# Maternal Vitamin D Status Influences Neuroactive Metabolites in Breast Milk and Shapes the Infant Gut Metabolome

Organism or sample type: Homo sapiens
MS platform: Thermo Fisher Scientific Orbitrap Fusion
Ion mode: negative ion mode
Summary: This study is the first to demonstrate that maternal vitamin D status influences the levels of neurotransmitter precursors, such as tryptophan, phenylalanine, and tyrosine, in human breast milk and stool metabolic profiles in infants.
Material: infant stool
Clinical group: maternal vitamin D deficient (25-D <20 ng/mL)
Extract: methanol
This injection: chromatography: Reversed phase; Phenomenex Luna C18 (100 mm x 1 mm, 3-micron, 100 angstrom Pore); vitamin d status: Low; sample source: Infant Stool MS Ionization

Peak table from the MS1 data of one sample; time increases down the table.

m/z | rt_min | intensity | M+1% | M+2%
129.056 | 12.21 | 1.1e5 | - | -
117.019 | 12.21 | 6.0e4 | - | -
391.137 | 12.22 | 1.6e4 | - | -
143.071 | 12.23 | 1.8e4 | - | -
121.029 | 12.24 | 3.9e4 | - | -
202.071 | 12.25 | 1.9e4 | - | -
143.035 | 12.25 | 1.8e4 | - | -
117.929 | 12.26 | 4.9e4 | - | -
222.077 | 12.26 | 3.1e4 | - | -
202.085 | 12.26 | 2.0e4 | - | -
101.941 | 12.26 | 2.0e4 | - | -
112.986 | 12.27 | 5.4e4 | - | -
420.841 | 12.32 | 2.4e4 | - | -
117.929 | 12.32 | 4.9e4 | - | -
121.029 | 12.32 | 3.6e4 | - | -
145.051 | 12.33 | 6.9e4 | - | -
117.019 | 12.33 | 5.9e4 | - | -
116.072 | 12.33 | 1.7e4 | - | -
129.056 | 12.34 | 9.8e4 | - | -
344.146 | 12.34 | 1.6e4 | - | -
498.784 | 12.35 | 2.5e4 | - | -
129.019 | 12.35 | 1.7e4 | - | -
114.934 | 12.36 | 2.2e4 | - | -
304.122 | 12.36 | 1.6e4 | - | -
144.067 | 12.38 | 7.0e4 | - | -
190.054 | 12.38 | 2.0e4 | - | -
350.858 | 12.40 | 2.4e4 | - | -
202.071 | 12.40 | 2.3e4 | - | -
144.067 | 12.43 | 6.7e4 | - | -
103.040 | 12.43 | 2.2e4 | - | -
121.029 | 12.43 | 4.0e4 | - | -
342.167 | 12.43 | 1.6e4 | 28 | -
117.929 | 12.44 | 4.6e4 | - | -
117.019 | 12.45 | 6.0e4 | 6 | -
112.986 | 12.45 | 5.4e4 | - | -
431.222 | 12.46 | 9.8e4 | 23 | 5
145.051 | 12.47 | 5.9e4 | - | -
309.119 | 12.47 | 1.9e4 | - | -
146.923 | 12.48 | 1.5e4 | - | -
112.986 | 12.49 | 5.5e4 | - | -
138.056 | 12.50 | 2.1e4 | - | -
146.923 | 12.50 | 1.7e4 | - | -
129.056 | 12.52 | 1.0e5 | - | -
233.931 | 12.52 | 7.6e4 | - | -
117.019 | 12.52 | 5.6e4 | - | -
117.929 | 12.52 | 4.3e4 | - | -
121.029 | 12.52 | 3.8e4 | - | -
144.067 | 12.52 | 6.7e4 | - | -
339.166 | 12.52 | 2.1e4 | 16 | -
138.020 | 12.52 | 1.6e4 | - | -
485.188 | 12.53 | 3.2e4 | 23 | -
121.029 | 12.54 | 4.0e4 | - | -
145.051 | 12.55 | 5.8e4 | - | -
115.040 | 12.56 | 2.6e4 | - | -
202.071 | 12.58 | 2.2e4 | - | -
144.067 | 12.59 | 7.1e4 | - | -
236.926 | 12.60 | 2.6e4 | - | -
363.119 | 12.61 | 9.6e4 | 24 | -
117.929 | 12.61 | 4.8e4 | - | -
174.956 | 12.62 | 5.6e4 | - | -
237.930 | 12.62 | 2.4e4 | - | -
112.986 | 12.63 | 5.6e4 | - | -
121.029 | 12.63 | 3.9e4 | - | -
131.071 | 12.64 | 2.8e4 | - | -
273.146 | 12.64 | 2.0e4 | - | -
421.136 | 12.65 | 2.7e4 | - | -
117.929 | 12.65 | 5.4e4 | - | -
239.060 | 12.65 | 2.9e4 | - | -
129.056 | 12.68 | 9.8e4 | - | -
117.019 | 12.68 | 5.8e4 | - | -
112.986 | 12.68 | 5.4e4 | - | -
145.051 | 12.68 | 5.2e4 | - | -
324.156 | 12.69 | 1.0e5 | 17 | -
129.056 | 12.71 | 1.1e5 | - | -
144.067 | 12.71 | 7.2e4 | - | -
187.098 | 12.71 | 4.3e4 | - | -
101.941 | 12.71 | 1.9e4 | - | -
202.085 | 12.71 | 1.6e4 | - | -
117.929 | 12.72 | 4.7e4 | - | -
353.145 | 12.72 | 2.8e4 | 14 | -
145.051 | 12.73 | 5.2e4 | - | -
146.939 | 12.74 | 5.1e4 | - | -
175.061 | 12.74 | 3.0e4 | - | -
121.029 | 12.74 | 3.8e4 | - | -
202.071 | 12.74 | 1.9e4 | - | -
325.072 | 12.76 | 3.0e4 | - | -
383.192 | 12.76 | 1.7e4 | - | -
159.066 | 12.77 | 6.4e4 | - | -
117.929 | 12.78 | 5.0e4 | - | -
285.908 | 12.78 | 2.0e4 | - | -
144.923 | 12.78 | 1.9e4 | - | -
236.930 | 12.80 | 5.2e4 | - | -
145.051 | 12.82 | 5.1e4 | - | -
117.929 | 12.82 | 4.6e4 | - | -
159.066 | 12.86 | 8.9e4 | 9 | -
103.040 | 12.86 | 2.2e4 | - | -
121.029 | 12.86 | 3.7e4 | - | -
112.986 | 12.88 | 6.0e4 | - | -
374.164 | 12.88 | 5.8e4 | 19 | -
180.989 | 12.89 | 2.0e4 | - | -
433.238 | 12.90 | 2.4e4 | 25 | -
117.019 | 12.91 | 5.7e4 | - | -
171.066 | 12.91 | 3.0e4 | - | -
220.062 | 12.91 | 2.1e4 | - | -
202.084 | 12.91 | 1.9e4 | - | -
145.051 | 12.92 | 5.1e4 | - | -
103.040 | 12.93 | 2.1e4 | - | -
427.218 | 12.93 | 1.7e4 | 21 | -
241.119 | 12.96 | 8.9e4 | 12 | -
397.171 | 12.96 | 2.9e4 | - | -
112.986 | 12.98 | 5.9e4 | - | -
117.019 | 12.98 | 5.9e4 | 7 | -
174.956 | 12.99 | 5.9e4 | - | -
121.029 | 12.99 | 4.0e4 | - | -
427.234 | 13.00 | 1.1e5 | 26 | -
144.067 | 13.00 | 7.0e4 | - | -
157.051 | 13.01 | 2.3e4 | - | -
131.071 | 13.02 | 3.8e4 | - | -
202.071 | 13.02 | 2.1e4 | - | -
117.929 | 13.03 | 4.7e4 | - | -
129.056 | 13.04 | 9.5e4 | - | -
144.067 | 13.04 | 7.4e4 | - | -
211.098 | 13.04 | 2.6e4 | 13 | -
263.104 | 13.04 | 7.3e4 | - | -
161.046 | 13.04 | 2.1e4 | - | -
178.978 | 13.04 | 1.7e4 | - | -
112.986 | 13.05 | 6.0e4 | - | -
145.051 | 13.05 | 5.4e4 | - | -
365.884 | 13.06 | 1.6e4 | - | -
377.135 | 13.07 | 3.2e4 | 22 | -
327.119 | 13.07 | 2.8e4 | - | -
146.923 | 13.07 | 1.8e4 | - | -
131.071 | 13.08 | 4.5e4 | 7 | -
275.994 | 13.08 | 1.9e4 | - | -
202.084 | 13.09 | 1.6e4 | - | -
471.245 | 13.10 | 2.1e4 | - | -
146.939 | 13.11 | 5.2e4 | - | -
144.067 | 13.12 | 7.1e4 | - | -
202.072 | 13.13 | 2.0e4 | - | -
117.929 | 13.15 | 4.7e4 | - | -
171.103 | 13.15 | 2.0e4 | - | -
233.155 | 13.16 | 2.9e4 | - | -
441.198 | 13.17 | 2.1e4 | 26 | -
145.051 | 13.17 | 5.0e4 | - | -
227.894 | 13.17 | 1.5e4 | - | -
117.019 | 13.18 | 6.0e4 | - | -
112.986 | 13.18 | 5.7e4 | - | -
117.929 | 13.19 | 4.4e4 | - | -
112.986 | 13.20 | 5.8e4 | - | -
121.029 | 13.20 | 3.7e4 | - | -
227.997 | 13.21 | 4.2e4 | 10 | -
206.973 | 13.21 | 3.1e4 | - | -
174.956 | 13.22 | 6.2e4 | - | -
162.982 | 13.22 | 3.8e4 | - | -
202.084 | 13.22 | 1.6e4 | - | -
144.067 | 13.23 | 6.8e4 | - | -
117.929 | 13.23 | 4.8e4 | 13 | -
129.056 | 13.24 | 9.8e4 | - | -
137.024 | 13.25 | 1.8e4 | - | -
522.166 | 13.27 | 4.0e4 | 25 | -
121.029 | 13.29 | 3.6e4 | - | -
144.067 | 13.31 | 6.6e4 | - | -
145.051 | 13.31 | 4.9e4 | - | -
215.092 | 13.32 | 2.6e4 | - | -
202.084 | 13.33 | 1.6e4 | - | -
225.897 | 13.35 | 3.8e4 | - | -
121.029 | 13.35 | 3.8e4 | - | -
117.019 | 13.36 | 5.6e4 | - | -
144.067 | 13.37 | 6.8e4 | - | -
117.929 | 13.37 | 4.8e4 | - | -
477.180 | 13.39 | 1.5e4 | - | -
307.176 | 13.41 | 2.1e4 | 17 | -
202.071 | 13.41 | 1.6e4 | - | -
221.046 | 13.42 | 5.3e4 | 13 | -
117.929 | 13.42 | 4.7e4 | - | -
115.921 | 13.43 | 1.7e4 | - | -
121.029 | 13.44 | 4.0e4 | - | -
131.071 | 13.45 | 5.4e4 | - | -
239.903 | 13.45 | 2.8e4 | - | -
144.067 | 13.47 | 6.9e4 | - | -
112.986 | 13.47 | 6.2e4 | - | -
145.051 | 13.47 | 4.9e4 | - | -
117.929 | 13.47 | 4.5e4 | - | -
217.108 | 13.47 | 2.4e4 | 10 | -
202.071 | 13.47 | 1.6e4 | - | -
117.019 | 13.48 | 5.3e4 | - | -
115.040 | 13.49 | 2.5e4 | - | -
494.150 | 13.49 | 1.5e4 | - | -
129.056 | 13.49 | 9.9e4 | - | -
425.218 | 13.50 | 5.3e4 | 26 | -
112.985 | 13.51 | 6.1e4 | - | -
493.146 | 13.51 | 5.4e4 | - | -
145.051 | 13.51 | 4.5e4 | - | -
442.190 | 13.52 | 4.6e4 | 28 | -
117.019 | 13.52 | 5.9e4 | - | -
117.929 | 13.53 | 4.7e4 | - | -
165.019 | 13.53 | 3.7e4 | - | -
327.119 | 13.53 | 3.5e4 | 18 | -
174.956 | 13.54 | 6.2e4 | - | -
202.072 | 13.54 | 3.0e4 | - | -
